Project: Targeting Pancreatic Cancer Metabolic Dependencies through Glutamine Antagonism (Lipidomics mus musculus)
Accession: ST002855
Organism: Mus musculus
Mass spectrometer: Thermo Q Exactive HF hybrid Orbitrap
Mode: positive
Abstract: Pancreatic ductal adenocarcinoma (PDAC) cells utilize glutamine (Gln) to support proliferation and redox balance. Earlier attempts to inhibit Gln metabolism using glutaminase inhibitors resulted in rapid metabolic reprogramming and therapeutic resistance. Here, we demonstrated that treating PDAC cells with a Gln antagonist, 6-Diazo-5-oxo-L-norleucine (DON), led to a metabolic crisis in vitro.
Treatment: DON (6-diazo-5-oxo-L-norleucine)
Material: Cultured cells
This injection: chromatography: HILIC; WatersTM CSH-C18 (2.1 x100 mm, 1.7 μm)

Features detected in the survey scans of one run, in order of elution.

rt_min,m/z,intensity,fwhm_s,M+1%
0.14,434.3343,2.0e5,23,-
0.14,390.1836,1.9e5,23,13
0.16,450.2331,1.8e7,31,23
0.16,433.2067,4.5e6,29,23
0.16,351.2503,5.3e5,9,17
0.21,455.1879,1.7e6,41,22
0.69,383.2037,3.2e5,37,-
0.93,403.2325,1.3e6,5,25
0.93,425.2144,7.2e5,5,21
1.15,713.0674,2.7e5,5,-
1.15,711.0704,2.4e5,5,-
1.15,715.0644,2.2e5,5,-
1.26,455.1885,9.4e5,17,21
1.26,383.2040,2.5e5,12,20
1.28,433.0047,1.9e6,5,11
1.28,515.0078,1.5e6,5,12
1.28,500.9920,1.2e6,6,15
1.28,418.9889,1.1e6,5,10
1.28,582.9951,7.5e5,6,15
1.28,597.0109,6.5e5,5,13
1.28,351.0014,5.9e5,5,-
1.28,448.9788,5.7e5,6,9
1.28,486.9763,4.8e5,6,11
1.28,664.9987,4.6e5,6,14
1.28,530.9817,4.2e5,6,13
1.28,568.9795,4.1e5,6,12
1.28,434.9628,3.9e5,6,13
1.28,366.9753,3.3e5,5,-
1.28,679.0141,3.1e5,4,13
1.28,747.0016,2.7e5,6,21
1.28,598.9692,2.6e5,5,13
1.28,732.9859,2.5e5,6,18
1.28,502.9503,2.3e5,6,8
1.28,404.9732,2.1e5,6,-
1.28,829.0047,2.1e5,5,15
1.28,814.9890,2.0e5,5,22
1.28,359.2402,2.0e5,8,18
1.28,612.9850,1.8e5,5,19
1.30,516.9660,4.3e5,6,14
1.30,650.9830,3.1e5,6,17
